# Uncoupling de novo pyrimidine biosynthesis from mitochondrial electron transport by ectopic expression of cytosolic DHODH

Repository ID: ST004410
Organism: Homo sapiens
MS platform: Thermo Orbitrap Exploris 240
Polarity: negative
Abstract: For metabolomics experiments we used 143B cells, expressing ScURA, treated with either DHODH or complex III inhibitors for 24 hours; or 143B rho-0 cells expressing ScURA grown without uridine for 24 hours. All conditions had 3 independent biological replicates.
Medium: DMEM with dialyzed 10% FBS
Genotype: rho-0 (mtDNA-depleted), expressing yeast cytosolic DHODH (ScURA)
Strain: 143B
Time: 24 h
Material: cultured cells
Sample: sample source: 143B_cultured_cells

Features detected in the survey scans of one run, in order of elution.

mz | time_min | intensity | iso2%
169.123 | 2.34 | 1.3e5 | -
60.991 | 2.37 | 6.6e5 | -
185.118 | 2.38 | 2.5e5 | -
183.103 | 2.38 | 1.4e5 | -
430.993 | 2.38 | 1.3e5 | -
71.014 | 2.40 | 1.8e5 | -
154.087 | 2.41 | 3.1e5 | -
116.929 | 2.41 | 1.8e5 | -
183.066 | 2.43 | 4.7e5 | -
162.982 | 2.43 | 2.9e5 | -
162.903 | 2.43 | 1.5e5 | -
115.076 | 2.44 | 3.8e5 | -
722.513 | 2.44 | 1.7e5 | -
74.025 | 2.44 | 1.3e5 | -
115.004 | 2.46 | 3.4e5 | -
138.020 | 2.46 | 3.3e5 | -
242.176 | 2.46 | 1.8e5 | -
206.047 | 2.46 | 1.3e5 | -
60.986 | 2.48 | 6.2e5 | -
806.591 | 2.48 | 2.0e5 | -
235.121 | 2.49 | 5.3e5 | -
293.176 | 2.49 | 5.2e5 | -
763.560 | 2.49 | 4.5e5 | -
766.522 | 2.49 | 3.6e5 | -
792.539 | 2.51 | 9.0e5 | 16
239.140 | 2.51 | 5.5e5 | -
325.184 | 2.51 | 4.8e5 | -
339.199 | 2.51 | 2.8e5 | -
819.558 | 2.51 | 2.1e5 | -
168.050 | 2.51 | 1.2e5 | -
61.011 | 2.51 | 1.1e5 | -
285.271 | 2.51 | 9.4e4 | -
185.075 | 2.52 | 1.0e6 | -
448.364 | 2.52 | 1.9e5 | -
87.045 | 2.54 | 1.3e6 | -
85.030 | 2.54 | 1.1e6 | -
454.317 | 2.54 | 1.0e6 | -
129.056 | 2.54 | 8.9e5 | -
275.104 | 2.54 | 8.6e5 | -
117.056 | 2.54 | 8.2e5 | -
187.109 | 2.54 | 6.4e5 | -
134.047 | 2.54 | 4.8e5 | -
258.146 | 2.54 | 3.9e5 | -
171.066 | 2.54 | 2.7e5 | -
309.171 | 2.54 | 2.7e5 | -
185.082 | 2.54 | 2.5e5 | -
187.098 | 2.54 | 2.3e5 | -
133.992 | 2.55 | 9.3e5 | -
454.111 | 2.55 | 6.3e5 | -
143.071 | 2.55 | 4.4e5 | -
143.035 | 2.55 | 3.4e5 | -
192.034 | 2.57 | 1.0e6 | -
201.088 | 2.58 | 4.9e5 | -
158.082 | 2.58 | 4.3e5 | -
166.994 | 2.58 | 2.1e5 | -
255.237 | 2.60 | 2.6e5 | -
427.289 | 2.62 | 3.6e5 | -
80.012 | 2.62 | 1.2e5 | -
61.001 | 2.63 | 4.7e5 | -
217.083 | 2.65 | 1.2e5 | -
170.997 | 2.65 | 1.2e5 | -
311.169 | 2.66 | 2.1e5 | -
206.047 | 2.68 | 1.7e5 | -
71.014 | 2.68 | 1.6e5 | -
160.062 | 2.68 | 1.6e5 | -
226.864 | 2.69 | 4.0e5 | -
430.993 | 2.69 | 1.8e5 | -
185.155 | 2.71 | 1.8e5 | -
167.058 | 2.71 | 1.2e5 | -
129.092 | 2.74 | 1.7e5 | -
285.271 | 2.74 | 1.7e5 | -
299.026 | 2.74 | 1.3e5 | -
426.286 | 2.76 | 1.3e6 | -
252.088 | 2.76 | 8.9e5 | -
237.134 | 2.76 | 1.9e5 | -
455.320 | 2.76 | 1.5e5 | -
219.101 | 2.76 | 1.5e5 | -
131.071 | 2.77 | 2.1e5 | -
61.000 | 2.79 | 6.7e5 | -
98.967 | 2.79 | 2.2e5 | -
241.089 | 2.79 | 2.2e5 | -
282.103 | 2.79 | 1.6e5 | -
88.040 | 2.80 | 6.9e5 | -
103.999 | 2.80 | 1.3e5 | -
429.191 | 2.82 | 4.3e5 | -
199.134 | 2.82 | 2.2e5 | -
61.004 | 2.82 | 1.9e5 | -
60.996 | 2.83 | 5.4e5 | -
481.177 | 2.83 | 4.0e5 | -
68.996 | 2.83 | 1.9e5 | -
303.081 | 2.85 | 3.9e5 | -
456.235 | 2.85 | 2.2e5 | -
281.099 | 2.86 | 8.8e5 | -
316.080 | 2.88 | 3.2e5 | -
185.118 | 2.88 | 3.0e5 | -
338.062 | 2.88 | 1.3e5 | -
522.220 | 2.89 | 2.6e5 | -
303.110 | 2.89 | 2.2e5 | -
219.103 | 2.89 | 1.8e5 | -
60.969 | 2.89 | 1.7e5 | -
259.120 | 2.91 | 9.5e5 | -
130.051 | 2.91 | 4.4e5 | -
90.028 | 2.92 | 4.7e5 | -
262.067 | 2.92 | 4.4e5 | -
165.041 | 2.92 | 2.4e5 | -
102.056 | 2.96 | 1.6e5 | -
100.986 | 2.97 | 2.6e5 | -
60.009 | 2.99 | 2.8e5 | -
167.058 | 3.00 | 2.1e5 | -
169.098 | 3.02 | 1.9e5 | -
178.903 | 3.02 | 1.6e5 | -
281.161 | 3.02 | 1.4e5 | -
131.071 | 3.03 | 1.2e5 | -
146.046 | 3.07 | 2.5e5 | -
269.249 | 3.07 | 2.2e5 | -
212.054 | 3.07 | 2.0e5 | -
102.064 | 3.07 | 1.9e5 | -
228.932 | 3.08 | 1.2e5 | -
80.012 | 3.10 | 1.5e5 | -
307.112 | 3.13 | 3.3e5 | -
61.000 | 3.14 | 6.9e5 | -
199.000 | 3.14 | 1.8e5 | -
226.864 | 3.17 | 4.7e5 | -
60.987 | 3.17 | 4.6e5 | -
98.025 | 3.17 | 3.2e5 | -
206.047 | 3.17 | 2.3e5 | -
89.027 | 3.21 | 6.8e5 | -
182.054 | 3.21 | 3.9e5 | -
89.022 | 3.22 | 7.7e5 | -
339.199 | 3.22 | 1.8e5 | -
237.134 | 3.24 | 2.3e5 | -
430.993 | 3.24 | 1.7e5 | -
285.271 | 3.25 | 2.1e5 | -
169.098 | 3.28 | 2.3e5 | -
143.108 | 3.30 | 2.4e5 | -
157.087 | 3.32 | 1.7e5 | -
61.005 | 3.33 | 2.4e5 | -
269.249 | 3.33 | 1.5e5 | -
281.160 | 3.38 | 1.6e5 | -
71.014 | 3.39 | 5.1e5 | -
117.019 | 3.39 | 2.5e5 | -
226.862 | 3.42 | 6.5e5 | -
143.071 | 3.42 | 2.5e5 | -
190.010 | 3.44 | 3.6e5 | -
115.040 | 3.47 | 4.9e5 | -
185.118 | 3.50 | 2.3e5 | -
238.128 | 3.52 | 1.8e5 | -
199.000 | 3.53 | 2.5e5 | -
229.083 | 3.53 | 2.1e5 | -
315.096 | 3.58 | 3.8e5 | -
204.064 | 3.58 | 3.1e5 | -
201.088 | 3.58 | 2.5e5 | -
351.132 | 3.58 | 2.3e5 | -
146.046 | 3.60 | 5.3e5 | -
249.049 | 3.60 | 3.7e5 | -
213.150 | 3.60 | 1.9e5 | -
328.045 | 3.61 | 1.7e5 | -
167.058 | 3.61 | 1.5e5 | -
60.999 | 3.64 | 3.6e5 | -
269.249 | 3.64 | 2.1e5 | -
147.045 | 3.66 | 8.0e5 | -
226.083 | 3.66 | 2.5e5 | -
355.187 | 3.66 | 2.1e5 | -
162.982 | 3.67 | 1.9e5 | -
185.082 | 3.67 | 1.7e5 | -
169.098 | 3.67 | 1.2e5 | -
135.066 | 3.69 | 3.7e5 | -
306.058 | 3.69 | 1.9e5 | -
285.271 | 3.69 | 1.8e5 | -
121.030 | 3.69 | 1.5e5 | -
280.079 | 3.70 | 2.9e5 | -
237.091 | 3.70 | 2.2e5 | -
91.040 | 3.72 | 6.4e5 | -
273.076 | 3.74 | 2.6e5 | -
166.994 | 3.74 | 1.4e5 | -
364.037 | 3.75 | 2.6e5 | -
302.061 | 3.75 | 2.0e5 | -
131.071 | 3.75 | 1.6e5 | -
146.025 | 3.77 | 1.3e5 | -
213.013 | 3.78 | 9.5e5 | -
182.964 | 3.78 | 5.8e5 | -
115.004 | 3.78 | 1.3e5 | -
150.017 | 3.81 | 4.8e5 | -
301.042 | 3.83 | 3.6e5 | -
185.155 | 3.84 | 1.7e5 | -
311.169 | 3.86 | 1.8e5 | -
184.961 | 3.88 | 2.5e5 | -
269.249 | 3.89 | 1.9e5 | -
60.990 | 3.91 | 5.2e5 | -
165.041 | 3.91 | 2.6e5 | -
61.005 | 3.91 | 2.0e5 | -
235.121 | 3.92 | 1.8e5 | -
295.034 | 3.94 | 2.8e5 | -
89.043 | 3.95 | 2.3e5 | -
431.087 | 3.95 | 1.9e5 | -
820.571 | 3.95 | 1.5e5 | -
519.132 | 3.97 | 4.6e5 | -
247.994 | 3.97 | 2.8e5 | -
170.997 | 3.97 | 1.8e5 | -
74.025 | 3.97 | 1.5e5 | -
